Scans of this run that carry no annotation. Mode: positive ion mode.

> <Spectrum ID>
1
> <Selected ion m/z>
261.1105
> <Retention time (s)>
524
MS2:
mz 261.2169 intens 51; mz 261.1125 intens 1000; mz 261.0757 intens 241
mz 260.0975 intens 75
$$$$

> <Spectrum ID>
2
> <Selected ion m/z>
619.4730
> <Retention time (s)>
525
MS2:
mz 617.5239 intens 507; mz 617.4429 intens 859; mz 616.4660 intens 432
mz 256.2325 intens 258; mz 255.2288 intens 747; mz 227.1928 intens 517
mz 199.1721 intens 749; mz 172.1465 intens 270; mz 171.1351 intens 1000
mz 171.1117 intens 272
$$$$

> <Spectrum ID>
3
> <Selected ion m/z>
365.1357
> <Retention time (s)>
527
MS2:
mz 363.3663 intens 923; mz 284.2241 intens 462; mz 267.0810 intens 1000
mz 245.1055 intens 654; mz 243.1124 intens 846; mz 214.2357 intens 500
mz 207.1803 intens 808; mz 207.1173 intens 961
$$$$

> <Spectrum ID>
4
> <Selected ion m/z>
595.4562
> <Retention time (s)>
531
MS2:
mz 595.4504 intens 1000; mz 552.5075 intens 22; mz 547.3986 intens 22
mz 314.1945 intens 24; mz 314.1753 intens 23; mz 313.1934 intens 116
mz 255.1581 intens 38; mz 196.1322 intens 21; mz 195.1256 intens 22
mz 95.0829 intens 24
$$$$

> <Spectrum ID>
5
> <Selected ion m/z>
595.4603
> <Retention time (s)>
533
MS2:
mz 595.4589 intens 1000; mz 407.3638 intens 89; mz 340.2918 intens 81
mz 314.2047 intens 146; mz 313.1941 intens 149; mz 311.2863 intens 94
mz 264.2226 intens 72; mz 255.1642 intens 135; mz 221.2219 intens 94
mz 117.0944 intens 81
$$$$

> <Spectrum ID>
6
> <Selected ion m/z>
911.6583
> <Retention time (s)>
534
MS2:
mz 911.6623 intens 53; mz 845.5809 intens 66; mz 303.2172 intens 53
mz 284.2736 intens 69; mz 283.2597 intens 325; mz 228.2001 intens 130
mz 227.1984 intens 1000; mz 227.1227 intens 55; mz 172.1388 intens 44
mz 171.1408 intens 355
$$$$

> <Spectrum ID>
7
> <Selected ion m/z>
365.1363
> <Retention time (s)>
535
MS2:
mz 363.0720 intens 836; mz 243.1003 intens 759; mz 236.0047 intens 481
mz 203.1724 intens 608; mz 195.1259 intens 658; mz 173.1316 intens 1000
mz 159.1270 intens 671; mz 145.1054 intens 974; mz 133.1046 intens 709
mz 97.1047 intens 962
$$$$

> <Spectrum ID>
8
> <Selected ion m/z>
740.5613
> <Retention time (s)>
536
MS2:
mz 740.5596 intens 1000; mz 737.5658 intens 77; mz 673.4637 intens 82
mz 564.4563 intens 93; mz 562.5258 intens 79; mz 509.3906 intens 80
mz 461.2482 intens 119; mz 445.5038 intens 77; mz 395.3500 intens 108
mz 283.2584 intens 82
$$$$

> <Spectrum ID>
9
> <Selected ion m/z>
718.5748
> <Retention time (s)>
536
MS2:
mz 718.5676 intens 767; mz 536.4277 intens 247; mz 449.2261 intens 220
mz 282.2754 intens 216; mz 254.2506 intens 1000; mz 227.2066 intens 422
mz 226.2186 intens 797; mz 199.1697 intens 260; mz 123.1176 intens 240
mz 115.0667 intens 243
$$$$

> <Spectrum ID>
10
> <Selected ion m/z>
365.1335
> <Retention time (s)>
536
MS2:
mz 365.1376 intens 1000; mz 349.3602 intens 183; mz 294.2762 intens 100
mz 255.1322 intens 114; mz 254.2538 intens 84; mz 211.1114 intens 84
mz 199.1557 intens 74; mz 152.0610 intens 114; mz 145.1048 intens 111
mz 99.0742 intens 116
$$$$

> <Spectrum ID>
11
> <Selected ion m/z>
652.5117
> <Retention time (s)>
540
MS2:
mz 652.5114 intens 1000; mz 649.4899 intens 41; mz 631.4992 intens 39
mz 452.3409 intens 29; mz 371.2372 intens 72; mz 339.2779 intens 31
mz 337.2834 intens 37; mz 337.1047 intens 31; mz 294.2036 intens 39
mz 293.2105 intens 46
$$$$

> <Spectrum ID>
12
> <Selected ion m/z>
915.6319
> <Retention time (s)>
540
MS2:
mz 913.6612 intens 248; mz 813.6445 intens 261; mz 369.2275 intens 312
mz 305.1620 intens 295; mz 278.1307 intens 308; mz 277.2188 intens 487
mz 227.1886 intens 1000; mz 227.1195 intens 295; mz 199.1652 intens 265
mz 171.1399 intens 291
$$$$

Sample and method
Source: Homo sapiens
Instrument: maXis
Study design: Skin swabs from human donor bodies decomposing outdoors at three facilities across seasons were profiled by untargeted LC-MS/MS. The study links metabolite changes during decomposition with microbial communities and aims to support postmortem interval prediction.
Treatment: decomposition of donor body outdoors
Material: skin swab
Method: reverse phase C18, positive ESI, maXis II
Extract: 80% methanol
Clinical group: deceased
Data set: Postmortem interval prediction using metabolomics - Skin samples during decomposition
